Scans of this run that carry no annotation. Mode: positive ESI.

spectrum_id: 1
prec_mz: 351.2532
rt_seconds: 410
mz_array: [81.0751, 95.0891, 109.1049, 121.1052, 123.0494, 133.1053, 151.0445, 154.0556, 335.1662, 335.1910, 337.2099, 349.2367, 351.2509]
intensity_array: [5, 5, 6, 5, 5, 4, 6, 4, 6, 7, 4, 18, 100]

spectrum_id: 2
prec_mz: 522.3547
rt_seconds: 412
mz_array: [86.1023, 104.1116, 107.0907, 125.0034, 131.0741, 184.0765, 185.0791, 258.1104, 339.2913, 340.2941, 504.3416, 505.3469, 519.3136, 520.3203, 522.3555]
intensity_array: [4, 20, 1, 4, 5, 100, 6, 3, 3, 1, 4, 2, 2, 1, 19]

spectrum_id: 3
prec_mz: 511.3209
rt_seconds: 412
mz_array: [103.0795, 117.0924, 121.1049, 131.0744, 133.1007, 165.0940, 175.1351, 184.0776, 201.0959, 230.1191, 233.1758, 259.1388, 327.1783, 343.1906, 475.3068, 475.8074, 476.3026, 482.3153, 487.3261, 509.2892, 511.3180]
intensity_array: [2, 2, 2, 8, 2, 2, 3, 3, 3, 2, 1, 2, 2, 1, 17, 9, 7, 2, 2, 7, 100]

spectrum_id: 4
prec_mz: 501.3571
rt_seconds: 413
mz_array: [95.0885, 104.1122, 117.0940, 131.0753, 277.2131, 334.2332, 335.2388, 341.2366, 341.7365, 350.2395, 353.2054, 355.2213, 371.2080, 415.3282, 419.2293, 443.2554, 458.2589, 481.2902, 498.3169, 498.3641, 499.3779, 501.3560]
intensity_array: [1, 1, 1, 2, 1, 1, 1, 1, 1, 2, 2, 1, 1, 1, 1, 3, 1, 1, 1, 1, 21, 100]

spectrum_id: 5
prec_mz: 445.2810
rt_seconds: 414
mz_array: [95.0886, 123.1214, 131.0728, 133.1065, 149.0989, 159.1206, 161.1370, 165.0956, 173.0881, 174.0920, 180.0778, 189.1322, 194.1115, 199.1519, 201.0996, 223.1338, 230.1217, 409.2700, 409.7691, 425.3415, 443.2861, 445.2799]
intensity_array: [5, 5, 6, 6, 19, 11, 5, 18, 5, 8, 7, 10, 9, 5, 14, 7, 7, 23, 7, 8, 5, 100]

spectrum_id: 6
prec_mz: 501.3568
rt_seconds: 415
mz_array: [95.0935, 109.1053, 131.0740, 135.1197, 185.0812, 193.1286, 332.2320, 334.2399, 350.2422, 350.7476, 353.1960, 371.2188, 372.2153, 403.2363, 415.3254, 419.2209, 443.2597, 445.2649, 477.2704, 498.3282, 499.3769, 501.3565]
intensity_array: [1, 1, 2, 2, 1, 1, 3, 1, 3, 2, 1, 1, 1, 1, 2, 2, 2, 1, 2, 6, 27, 100]

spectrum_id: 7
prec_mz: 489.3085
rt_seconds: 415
mz_array: [81.0753, 117.0958, 131.0736, 149.1391, 151.0784, 155.0143, 165.0954, 175.1383, 233.1778, 271.1887, 317.1688, 337.2086, 347.1756, 375.1996, 419.1698, 453.2972, 460.3074, 486.3602, 487.2558, 487.3349, 487.3798, 489.3059]
intensity_array: [3, 3, 3, 2, 3, 2, 6, 4, 2, 2, 3, 3, 3, 3, 3, 7, 2, 3, 3, 5, 16, 100]

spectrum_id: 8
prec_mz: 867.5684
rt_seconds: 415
mz_array: [131.0741, 132.0785, 795.5452, 796.5471, 867.5667]
intensity_array: [3, 1, 2, 1, 100]

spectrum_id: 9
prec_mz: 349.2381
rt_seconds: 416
mz_array: [95.0889, 123.0454, 133.1063, 135.1221, 151.0798, 159.1211, 177.1020, 335.1960, 337.2029, 347.2569, 349.2372]
intensity_array: [6, 12, 10, 5, 42, 6, 6, 7, 7, 6, 100]

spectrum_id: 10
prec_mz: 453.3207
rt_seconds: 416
mz_array: [81.0759, 95.0902, 107.0892, 109.1081, 115.0401, 123.0483, 135.1198, 137.0618, 147.1207, 149.1025, 159.1228, 165.0943, 175.1553, 177.0957, 198.1308, 201.1653, 337.2104, 355.2231, 361.2750, 362.2723, 451.2597, 453.3200]
intensity_array: [2, 5, 3, 2, 11, 2, 3, 8, 2, 2, 2, 4, 2, 4, 2, 2, 2, 2, 2, 2, 2, 100]

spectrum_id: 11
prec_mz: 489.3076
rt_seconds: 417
mz_array: [93.0760, 109.1040, 117.0942, 131.0750, 149.0993, 165.0910, 191.1047, 201.0963, 233.1236, 239.1439, 269.1489, 281.1671, 419.1795, 433.2325, 443.2508, 444.2598, 453.7889, 460.3038, 486.3630, 487.3371, 487.3822, 489.3051]
intensity_array: [3, 4, 8, 3, 4, 4, 4, 3, 3, 6, 4, 3, 3, 3, 3, 3, 3, 3, 6, 7, 8, 100]

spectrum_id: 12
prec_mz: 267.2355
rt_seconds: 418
mz_array: [81.0756, 97.0318, 97.0696, 99.0470, 105.0752, 107.0906, 109.0687, 109.1063, 111.0490, 123.0840, 123.1227, 125.0647, 155.1104, 174.9034, 195.1420, 197.1568, 209.1563, 211.1712, 225.1916, 267.2350]
intensity_array: [3, 4, 3, 2, 1, 2, 2, 2, 2, 2, 1, 3, 2, 2, 2, 3, 3, 13, 3, 100]

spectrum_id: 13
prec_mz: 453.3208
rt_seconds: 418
mz_array: [81.0751, 95.0885, 107.0901, 109.1057, 115.0411, 119.0928, 121.1043, 123.0483, 123.0862, 123.1212, 133.1074, 135.1222, 137.0631, 147.1205, 159.1238, 161.1361, 163.0795, 165.0943, 170.1192, 205.1293, 453.3178]
intensity_array: [4, 7, 4, 4, 15, 4, 4, 3, 4, 3, 3, 6, 7, 4, 3, 5, 3, 11, 3, 4, 100]

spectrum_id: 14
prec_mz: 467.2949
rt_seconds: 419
mz_array: [123.0475, 133.1061, 147.1169, 149.0978, 189.1314, 287.1545, 292.3052, 293.3075, 310.3145, 347.1716, 390.2724, 438.2929, 465.2975, 467.2927]
intensity_array: [4, 3, 4, 8, 6, 3, 11, 5, 5, 4, 4, 6, 15, 100]

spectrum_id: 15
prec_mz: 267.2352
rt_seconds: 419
mz_array: [83.0895, 93.0740, 95.0885, 97.0324, 107.0904, 109.0687, 111.0476, 121.1066, 125.0627, 133.1046, 156.8934, 161.1373, 174.9047, 192.9158, 197.1564, 202.9012, 211.1733, 225.1866, 229.1564, 238.1588, 267.2337]
intensity_array: [2, 4, 3, 4, 3, 3, 3, 2, 4, 2, 3, 2, 2, 2, 3, 2, 14, 6, 2, 2, 100]

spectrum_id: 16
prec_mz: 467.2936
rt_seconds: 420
mz_array: [117.0968, 121.1052, 133.1048, 149.0988, 150.1009, 155.0126, 189.1316, 191.1125, 194.1084, 250.1681, 292.3018, 390.2222, 427.2919, 438.2801, 438.7900, 447.2542, 465.2963, 467.2913]
intensity_array: [2, 2, 2, 3, 3, 3, 4, 3, 2, 2, 7, 3, 2, 4, 3, 5, 9, 100]

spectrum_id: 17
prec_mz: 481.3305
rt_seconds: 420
mz_array: [95.0903, 104.1117, 119.0859, 137.1372, 149.1008, 165.0939, 177.0928, 181.0352, 184.0763, 187.0394, 191.1111, 205.1230, 224.0936, 231.1407, 240.0997, 293.2720, 317.2466, 318.2501, 348.2190, 425.3416, 479.2781, 481.3279]
intensity_array: [2, 6, 2, 2, 2, 19, 3, 3, 7, 5, 3, 5, 7, 2, 2, 3, 9, 2, 2, 2, 3, 100]

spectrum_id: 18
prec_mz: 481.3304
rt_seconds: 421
mz_array: [81.0728, 95.0903, 104.1112, 109.1073, 124.0801, 149.1005, 165.0944, 177.0945, 184.0771, 187.0396, 189.1279, 203.1150, 205.1257, 224.0952, 231.1401, 240.1044, 292.1578, 293.2726, 317.2480, 479.2803, 479.3230, 481.3276]
intensity_array: [3, 4, 6, 3, 3, 4, 26, 4, 7, 7, 2, 3, 6, 7, 6, 3, 3, 3, 14, 4, 3, 100]

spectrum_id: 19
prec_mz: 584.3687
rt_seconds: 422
mz_array: [103.0795, 117.0961, 131.0741, 133.0893, 148.0060, 194.1101, 201.0994, 230.1203, 259.1415, 288.1584, 317.1803, 319.1763, 403.2300, 429.2810, 443.2621, 519.3341, 548.3557, 548.8566, 549.3591, 549.8522, 581.3599, 584.3660]
intensity_array: [4, 2, 19, 2, 2, 1, 2, 3, 3, 2, 1, 1, 1, 1, 1, 2, 27, 17, 3, 3, 1, 100]

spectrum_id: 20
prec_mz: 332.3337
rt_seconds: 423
mz_array: [91.0590, 92.0636, 119.0876, 240.2207, 240.2716, 241.2753, 332.3325]
intensity_array: [78, 5, 3, 2, 92, 18, 100]

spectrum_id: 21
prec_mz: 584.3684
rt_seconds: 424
mz_array: [89.0645, 103.0798, 117.0938, 131.0740, 133.0921, 146.0637, 189.1156, 194.1126, 201.0992, 230.1215, 259.1387, 288.1601, 371.2067, 519.3232, 548.3545, 548.8554, 549.3583, 549.8601, 581.3591, 582.3828, 582.4238, 584.3649]
intensity_array: [2, 2, 4, 13, 1, 1, 2, 1, 3, 3, 4, 1, 1, 2, 29, 13, 7, 2, 2, 2, 2, 100]

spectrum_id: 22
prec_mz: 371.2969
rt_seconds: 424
mz_array: [81.0748, 93.0742, 95.0900, 105.0733, 107.0896, 109.1058, 119.0894, 121.1044, 133.1053, 135.1213, 145.1049, 147.1207, 149.1008, 149.1365, 159.1212, 161.1362, 175.1516, 201.1665, 215.1827, 261.1877, 275.2036, 371.2949]
intensity_array: [25, 28, 34, 26, 51, 50, 46, 54, 59, 65, 28, 63, 26, 60, 29, 66, 35, 35, 46, 37, 25, 100]

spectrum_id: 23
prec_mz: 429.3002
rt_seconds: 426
mz_array: [85.0323, 95.0888, 107.0888, 109.1051, 133.1061, 135.1211, 151.0803, 161.1360, 165.0954, 173.1342, 187.1533, 201.1631, 215.1812, 411.3331, 413.2466, 426.3548, 427.2869, 427.3651, 429.2959]
intensity_array: [17, 9, 8, 12, 9, 9, 10, 6, 5, 5, 7, 5, 5, 7, 7, 11, 8, 12, 100]

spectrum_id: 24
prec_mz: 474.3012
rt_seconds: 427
mz_array: [107.0901, 109.1042, 121.1077, 131.0756, 135.1216, 154.0777, 165.0948, 181.0814, 191.1114, 194.1129, 201.0993, 202.1008, 230.1206, 259.1397, 290.1719, 371.2348, 389.2518, 430.3055, 438.2917, 438.7930, 439.2945, 474.3012]
intensity_array: [3, 2, 3, 7, 3, 4, 8, 2, 2, 3, 3, 2, 5, 2, 2, 3, 2, 2, 42, 19, 7, 100]

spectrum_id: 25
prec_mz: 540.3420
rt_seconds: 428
mz_array: [99.0842, 103.0442, 117.0962, 131.0754, 132.1099, 175.1346, 209.0971, 233.1796, 313.1994, 361.1856, 371.2379, 429.2857, 497.3664, 498.3611, 504.3287, 504.8269, 505.3347, 511.3374, 511.8392, 535.3132, 537.3360, 540.3401]
intensity_array: [1, 1, 2, 3, 1, 2, 1, 1, 1, 2, 1, 1, 2, 1, 4, 2, 1, 4, 1, 2, 1, 100]

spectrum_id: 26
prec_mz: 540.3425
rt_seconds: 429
mz_array: [99.0853, 103.0440, 115.0784, 117.0956, 131.0736, 147.1191, 157.1306, 175.1376, 303.1467, 313.2005, 361.1860, 362.1902, 419.2260, 477.2669, 504.3320, 504.8275, 505.3310, 511.3388, 535.3058, 537.3188, 537.3468, 540.3401]
intensity_array: [1, 2, 1, 4, 2, 1, 1, 3, 1, 1, 2, 1, 2, 1, 2, 2, 1, 4, 2, 1, 2, 100]

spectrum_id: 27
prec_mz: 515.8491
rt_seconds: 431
mz_array: [103.0444, 117.0939, 135.0813, 317.1572, 375.2048, 389.2537, 433.2439, 482.3147, 482.8023, 489.3194, 489.8263, 491.2791, 513.2563, 513.3165, 513.3575, 514.2587, 514.3214]
intensity_array: [62, 40, 30, 40, 53, 32, 53, 49, 41, 72, 53, 29, 31, 79, 100, 53, 32]

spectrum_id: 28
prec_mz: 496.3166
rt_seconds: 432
mz_array: [98.9887, 155.0152, 165.0963, 175.1354, 184.0780, 223.1127, 307.2943, 310.2393, 327.1920, 327.2972, 389.2195, 447.2617, 460.8129, 467.3155, 493.2879, 494.2919, 494.3282, 494.3627, 496.3142]
intensity_array: [2, 4, 2, 2, 2, 1, 1, 1, 2, 1, 3, 2, 2, 3, 2, 1, 4, 3, 100]

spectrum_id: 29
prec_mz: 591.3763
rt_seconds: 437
mz_array: [103.0802, 115.0799, 117.0946, 131.0743, 133.0894, 175.1379, 194.1081, 230.1198, 259.1413, 327.1827, 385.2200, 403.2294, 443.2631, 449.2781, 555.3641, 555.8665, 556.3691, 556.8653, 588.3867, 589.3648, 589.4076, 591.3754]
intensity_array: [4, 1, 3, 24, 2, 2, 1, 2, 2, 1, 1, 2, 1, 1, 27, 16, 7, 1, 2, 3, 4, 100]

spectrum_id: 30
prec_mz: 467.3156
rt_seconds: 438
mz_array: [107.0881, 135.1214, 149.1001, 151.0775, 155.0127, 194.1329, 261.1832, 317.2469, 318.2522, 465.3011, 465.3554, 467.3148]
intensity_array: [1, 1, 2, 3, 1, 1, 1, 15, 3, 6, 1, 100]

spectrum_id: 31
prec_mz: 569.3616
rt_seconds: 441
mz_array: [87.0510, 103.0443, 103.0799, 115.0801, 117.0947, 131.0736, 165.0932, 175.1356, 233.1821, 255.1596, 313.1936, 361.1829, 429.2849, 477.2694, 533.3524, 533.8525, 534.3607, 535.3094, 540.3570, 540.8604, 541.3571, 569.3608]
intensity_array: [1, 2, 1, 1, 3, 3, 2, 2, 1, 1, 1, 1, 1, 1, 6, 2, 1, 1, 3, 1, 1, 100]

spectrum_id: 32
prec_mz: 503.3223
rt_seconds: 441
mz_array: [81.0355, 103.0800, 117.0950, 131.0746, 132.0799, 175.1361, 181.0843, 201.0997, 230.1166, 259.1422, 261.1549, 389.2601, 403.2367, 447.2919, 467.3105, 467.8118, 468.3139, 468.8145, 487.3050, 500.3464, 501.3487, 503.3213]
intensity_array: [2, 2, 4, 11, 2, 1, 2, 2, 2, 3, 1, 1, 2, 2, 49, 31, 9, 3, 1, 3, 8, 100]

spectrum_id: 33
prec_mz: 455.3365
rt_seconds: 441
mz_array: [95.0898, 107.0894, 115.0408, 133.1049, 151.0800, 167.1086, 175.1517, 187.1516, 203.1435, 363.2874, 453.2721, 455.3355]
intensity_array: [1, 2, 13, 3, 2, 1, 2, 1, 2, 2, 2, 100]

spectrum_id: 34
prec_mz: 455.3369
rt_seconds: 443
mz_array: [115.0407, 121.1049, 133.1064, 135.1199, 145.1063, 147.1268, 149.1005, 151.0767, 165.0921, 167.1046, 187.1537, 189.1709, 236.1573, 363.2912, 453.2584, 455.3355]
intensity_array: [11, 4, 2, 2, 2, 2, 2, 3, 3, 2, 2, 2, 2, 4, 4, 100]

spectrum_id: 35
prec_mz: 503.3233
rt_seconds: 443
mz_array: [81.0387, 117.0956, 121.1056, 131.0745, 132.0760, 174.0953, 175.1350, 194.1095, 201.0993, 230.1206, 265.1803, 313.2027, 327.1806, 443.2596, 447.2871, 461.2683, 467.3112, 467.8134, 468.3126, 500.3791, 501.3528, 503.3217]
intensity_array: [1, 2, 2, 8, 1, 1, 1, 2, 3, 2, 1, 1, 1, 1, 1, 1, 42, 26, 7, 2, 5, 100]

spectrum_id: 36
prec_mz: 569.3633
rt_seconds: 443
mz_array: [87.0488, 103.0423, 115.0790, 117.0956, 157.1278, 165.0930, 175.1359, 233.1742, 245.0965, 267.1352, 303.1436, 313.1995, 361.1860, 389.2577, 419.2285, 477.2682, 533.3492, 535.3043, 540.3591, 540.8610, 566.3459, 569.3607]
intensity_array: [2, 2, 1, 3, 1, 2, 2, 1, 1, 1, 1, 1, 2, 1, 2, 2, 2, 2, 2, 2, 1, 100]

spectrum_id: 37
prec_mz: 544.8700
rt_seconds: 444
mz_array: [79.0703, 115.0807, 117.0954, 118.0991, 157.1096, 175.1357, 259.1223, 313.2025, 317.1573, 331.2086, 375.2035, 433.2393, 487.2802, 491.2893, 511.3353, 511.8383, 518.3474, 518.8470, 523.3352, 541.3575, 542.3545, 543.3081]
intensity_array: [20, 22, 100, 21, 24, 62, 22, 32, 20, 21, 39, 42, 31, 40, 19, 34, 83, 30, 32, 23, 19, 30]

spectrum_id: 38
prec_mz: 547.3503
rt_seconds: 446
mz_array: [103.0422, 104.1090, 117.0950, 131.0741, 175.1365, 184.0782, 255.1576, 313.1969, 317.1584, 375.2003, 433.2461, 487.2818, 491.2876, 505.3304, 511.3421, 518.3433, 518.8496, 523.3311, 524.3434, 545.3151, 545.3770, 547.3473]
intensity_array: [3, 2, 3, 3, 3, 6, 1, 1, 2, 2, 2, 2, 3, 2, 1, 2, 2, 2, 1, 1, 2, 100]

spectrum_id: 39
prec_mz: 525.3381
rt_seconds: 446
mz_array: [59.0562, 87.0514, 104.1118, 117.0592, 117.0962, 131.0745, 184.0772, 185.0815, 313.1991, 331.1776, 332.1803, 341.3090, 353.3084, 389.2129, 447.2576, 489.3239, 489.8086, 496.3307, 496.8376, 505.2972, 523.2667, 525.3349]
intensity_array: [1, 1, 6, 1, 3, 2, 24, 1, 1, 1, 1, 2, 1, 2, 2, 3, 1, 5, 2, 1, 1, 100]

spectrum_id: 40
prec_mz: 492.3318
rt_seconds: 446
mz_array: [98.9897, 131.0742, 155.0149, 161.1362, 165.0937, 205.1257, 327.1770, 489.3220]
intensity_array: [23, 100, 57, 26, 38, 22, 17, 39]

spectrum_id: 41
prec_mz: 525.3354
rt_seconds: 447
mz_array: [87.0492, 104.1107, 117.0597, 117.0958, 125.0047, 131.0742, 175.1371, 184.0774, 313.2019, 331.1791, 331.2101, 341.3093, 353.3065, 389.2145, 389.2544, 447.2646, 489.3256, 496.3300, 496.8318, 497.3365, 505.3030, 525.3346]
intensity_array: [1, 3, 1, 3, 1, 1, 1, 15, 1, 1, 1, 1, 2, 3, 1, 3, 1, 3, 3, 1, 1, 100]

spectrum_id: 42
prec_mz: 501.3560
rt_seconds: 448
mz_array: [99.0841, 117.0945, 131.0740, 157.1261, 165.0922, 389.2475, 403.2257, 467.3102, 467.8146, 468.3068, 481.3759, 498.3567, 499.3409, 499.3809, 501.3560]
intensity_array: [2, 3, 2, 1, 1, 1, 1, 9, 5, 1, 1, 3, 4, 8, 100]

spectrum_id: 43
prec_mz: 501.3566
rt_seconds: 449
mz_array: [115.0789, 467.3109, 467.8181, 499.3247, 499.3717, 501.3554]
intensity_array: [3, 14, 4, 6, 14, 100]

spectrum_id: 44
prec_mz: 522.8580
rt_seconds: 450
mz_array: [86.1003, 104.1116, 117.0954, 125.0037, 131.0752, 159.1016, 175.1356, 184.0774, 185.0803, 223.1156, 331.1765, 331.2119, 341.3109, 353.3004, 389.2115, 390.2184, 447.2567, 448.2979, 496.3333, 496.8302, 505.2980, 521.3439]
intensity_array: [8, 16, 18, 8, 8, 14, 7, 100, 7, 9, 10, 10, 11, 8, 13, 9, 17, 6, 18, 18, 13, 8]

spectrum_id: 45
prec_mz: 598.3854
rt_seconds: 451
mz_array: [103.0796, 117.0946, 131.0745, 133.0875, 149.1381, 175.1384, 189.1161, 230.1228, 247.1583, 259.1407, 405.2490, 419.2284, 443.2618, 462.2674, 562.3715, 562.8738, 563.3765, 563.8843, 594.8502, 595.3690, 596.3807, 598.3820]
intensity_array: [2, 4, 15, 1, 1, 2, 1, 3, 1, 2, 1, 1, 1, 3, 18, 11, 5, 2, 1, 2, 1, 100]

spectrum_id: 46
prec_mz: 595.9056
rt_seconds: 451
mz_array: [81.0348, 103.0803, 117.0961, 131.0744, 151.0792, 175.1339, 189.1142, 230.1198, 233.1736, 247.1616, 259.1445, 337.2589, 371.2388, 462.2712, 562.3696, 562.8712, 563.3756, 592.3757, 592.8870, 593.3539, 593.4039, 594.3435]
intensity_array: [7, 6, 26, 81, 7, 12, 7, 10, 9, 6, 7, 7, 6, 9, 100, 49, 30, 6, 8, 6, 9, 15]

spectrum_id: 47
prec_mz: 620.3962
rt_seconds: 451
mz_array: [59.0568, 99.0852, 103.0442, 103.0793, 117.0943, 131.0746, 132.0793, 175.1366, 230.1208, 313.2001, 347.1714, 371.2380, 389.2500, 405.2108, 540.0065, 584.3837, 584.8840, 585.3868, 617.4038, 617.4463, 618.4070, 620.3945]
intensity_array: [1, 1, 2, 2, 3, 9, 1, 3, 1, 1, 1, 1, 1, 1, 2, 9, 9, 3, 1, 2, 1, 100]

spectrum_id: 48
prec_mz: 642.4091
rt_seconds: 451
mz_array: [81.0362, 103.0786, 108.0892, 115.0804, 117.0950, 131.0743, 133.0907, 175.1349, 186.1278, 233.1789, 279.2337, 313.1989, 389.2491, 449.2385, 565.3187, 606.3989, 606.8959, 607.9091, 613.9197, 623.3597, 639.4086, 642.4078]
intensity_array: [1, 1, 1, 1, 6, 6, 1, 3, 2, 1, 1, 1, 1, 1, 1, 5, 4, 1, 2, 1, 1, 100]

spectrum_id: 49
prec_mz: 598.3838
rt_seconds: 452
mz_array: [87.0488, 103.0799, 117.0945, 131.0737, 157.1060, 175.1370, 176.1412, 233.1775, 371.2380, 389.2529, 419.2180, 447.2967, 457.3288, 462.2691, 477.2639, 562.3682, 562.8693, 563.3748, 569.3788, 569.8859, 593.3507, 598.3809]
intensity_array: [1, 1, 6, 8, 1, 3, 1, 1, 1, 1, 1, 1, 1, 1, 1, 7, 5, 2, 2, 2, 1, 100]

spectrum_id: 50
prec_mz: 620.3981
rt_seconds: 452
mz_array: [99.0850, 117.0956, 131.0744, 133.0909, 157.1270, 175.1372, 233.1764, 255.1572, 313.2020, 347.1719, 389.2533, 405.2122, 463.2617, 477.9889, 521.2922, 579.3289, 584.3884, 584.8839, 585.3935, 591.3943, 591.8987, 620.3952]
intensity_array: [1, 5, 4, 1, 1, 5, 2, 1, 2, 1, 1, 1, 1, 1, 1, 1, 4, 5, 2, 1, 1, 100]

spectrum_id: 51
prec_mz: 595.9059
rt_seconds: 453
mz_array: [99.0834, 103.0435, 103.0804, 108.0925, 117.0952, 131.0747, 157.1081, 175.1353, 233.1815, 303.1426, 389.2513, 419.2253, 457.3265, 462.2601, 535.3204, 562.3714, 562.8696, 563.3618, 569.3771, 569.8840, 592.3971, 593.3516]
intensity_array: [14, 15, 18, 26, 81, 66, 16, 64, 18, 19, 15, 14, 28, 15, 19, 100, 33, 15, 29, 17, 13, 16]

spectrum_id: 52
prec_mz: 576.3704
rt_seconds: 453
mz_array: [87.0484, 103.0424, 103.0805, 117.0958, 131.0739, 157.1272, 175.1367, 233.1788, 259.1400, 327.1824, 375.2010, 429.2807, 433.2421, 491.2865, 540.3572, 540.8575, 541.3575, 547.3643, 547.8720, 573.2955, 573.3871, 576.3693]
intensity_array: [1, 2, 1, 6, 6, 1, 3, 2, 1, 1, 1, 1, 1, 1, 11, 6, 2, 2, 2, 1, 1, 100]

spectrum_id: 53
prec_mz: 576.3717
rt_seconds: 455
mz_array: [87.0499, 103.0433, 117.0943, 131.0732, 157.1240, 175.1369, 233.1796, 255.1590, 313.2000, 317.1550, 331.2119, 375.2008, 389.2549, 429.2899, 433.2395, 491.2788, 540.3586, 540.8633, 547.3654, 547.8653, 549.3228, 576.3691]
intensity_array: [1, 1, 5, 1, 1, 2, 1, 1, 1, 1, 1, 2, 1, 1, 1, 1, 3, 1, 3, 2, 1, 100]

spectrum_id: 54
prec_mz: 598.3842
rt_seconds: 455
mz_array: [81.0366, 99.0862, 103.0443, 115.0787, 117.0950, 175.1369, 233.1763, 303.1441, 313.2040, 331.2129, 361.1888, 419.2264, 477.2681, 535.3107, 562.3735, 563.3741, 569.3830, 569.8803, 593.3496, 595.4548, 596.4600, 598.3813]
intensity_array: [1, 1, 2, 1, 3, 2, 1, 1, 1, 1, 1, 2, 2, 1, 1, 1, 1, 1, 2, 1, 1, 100]

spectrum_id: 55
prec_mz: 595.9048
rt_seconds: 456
mz_array: [99.0849, 103.0428, 117.0952, 131.0754, 147.0698, 175.1371, 205.1097, 233.1793, 303.1440, 313.1995, 361.1862, 419.2251, 477.2726, 478.2723, 535.3113, 562.3721, 569.3800, 569.8809, 570.3818, 592.3885, 592.9020, 593.3524]
intensity_array: [19, 51, 96, 29, 24, 100, 20, 39, 21, 40, 38, 53, 40, 19, 49, 23, 56, 39, 20, 20, 24, 51]

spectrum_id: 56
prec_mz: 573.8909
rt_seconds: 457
mz_array: [87.0501, 99.0846, 103.0426, 117.0953, 157.1239, 175.1360, 233.1762, 235.2092, 253.2192, 276.0665, 313.2027, 331.2103, 371.2396, 375.1992, 389.2526, 433.2390, 447.2949, 491.2819, 540.3575, 547.3634, 547.8687, 549.3292]
intensity_array: [23, 35, 52, 100, 23, 64, 31, 23, 31, 56, 26, 21, 22, 51, 28, 47, 22, 58, 25, 60, 19, 44]

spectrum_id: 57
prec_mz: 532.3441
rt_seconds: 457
mz_array: [59.0569, 103.0802, 117.0954, 131.0756, 132.0759, 159.1214, 175.1371, 189.1131, 230.1190, 259.1368, 327.1813, 331.2135, 371.2426, 389.2537, 447.2916, 496.3318, 496.8336, 497.3353, 505.3325, 532.3425]
intensity_array: [1, 2, 2, 9, 2, 1, 1, 1, 2, 1, 2, 1, 2, 2, 2, 40, 21, 10, 1, 100]

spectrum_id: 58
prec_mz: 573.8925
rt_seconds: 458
mz_array: [87.0508, 99.0847, 103.0428, 108.0914, 117.0957, 131.0738, 175.1380, 233.1786, 253.2171, 276.0727, 313.1978, 317.1618, 371.2418, 375.1994, 433.2381, 491.2811, 540.3513, 547.3691, 547.8645, 549.3290, 571.3727, 571.4059]
intensity_array: [45, 36, 69, 36, 100, 34, 77, 45, 45, 39, 36, 33, 48, 77, 84, 59, 36, 73, 52, 61, 35, 36]

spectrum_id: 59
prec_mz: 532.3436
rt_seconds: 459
mz_array: [117.0952, 131.0741, 223.1277, 259.1417, 331.2220, 389.2429, 447.2984, 496.3307, 496.7881, 496.8346, 497.3375, 497.8373, 529.3206, 532.3425]
intensity_array: [5, 11, 2, 3, 3, 3, 2, 34, 2, 24, 10, 3, 2, 100]

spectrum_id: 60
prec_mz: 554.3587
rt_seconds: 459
mz_array: [87.0492, 89.0646, 99.0861, 117.0578, 117.0954, 131.0742, 145.0910, 175.1359, 291.2258, 313.2778, 331.2088, 371.2383, 389.2144, 389.2533, 447.2542, 505.2964, 518.3488, 518.8448, 525.3543, 525.8508, 551.3501, 554.3560]
intensity_array: [1, 1, 1, 2, 3, 2, 1, 1, 1, 3, 1, 1, 2, 2, 2, 1, 1, 2, 5, 3, 1, 100]

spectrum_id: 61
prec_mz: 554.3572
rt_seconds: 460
mz_array: [81.0375, 117.0588, 117.0966, 135.1180, 145.0911, 157.1239, 175.1349, 233.1750, 313.1993, 313.2754, 331.1728, 331.2117, 389.2135, 389.2551, 429.2800, 447.2593, 487.3245, 505.3030, 525.3538, 525.8552, 526.3544, 554.3553]
intensity_array: [1, 1, 3, 1, 2, 1, 1, 1, 1, 2, 1, 1, 1, 1, 1, 2, 1, 2, 5, 3, 1, 100]

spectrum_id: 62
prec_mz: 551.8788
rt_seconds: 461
mz_array: [81.0757, 99.0845, 117.0586, 117.0951, 145.0936, 175.1012, 175.1352, 176.1435, 233.1774, 313.1653, 313.2007, 313.2770, 331.1690, 331.2126, 332.2176, 371.2432, 389.2170, 447.2529, 505.3060, 518.3417, 525.3509, 525.8521]
intensity_array: [14, 16, 45, 60, 22, 15, 30, 16, 22, 17, 18, 23, 31, 22, 13, 16, 20, 34, 27, 19, 100, 21]

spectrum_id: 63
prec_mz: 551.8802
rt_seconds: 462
mz_array: [99.0842, 117.0571, 117.0957, 145.0884, 157.1080, 157.1260, 175.1021, 175.1353, 233.1791, 313.2015, 313.2781, 331.1777, 389.2145, 389.2539, 429.2958, 447.2588, 505.3112, 506.3050, 525.3566, 525.8569, 526.3617, 549.3651]
intensity_array: [14, 23, 48, 30, 13, 20, 17, 15, 23, 20, 25, 34, 36, 26, 13, 70, 26, 18, 100, 54, 16, 14]

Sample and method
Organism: Mus musculus
MS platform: impact
Extract: 50% methanol
Latitude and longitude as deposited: 32.84 N, 117.26 W
Treatment: Trypanosoma cruzi infection (CL+Luc)
Time: day 3 post-infection
Infection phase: post
Method: LC-MS C18 positive ESI, maXis Impact
Health: Chagas disease (infected)
Material: feces
Tags: Chagas, fecal, Trypanosoma cruzi
Accession: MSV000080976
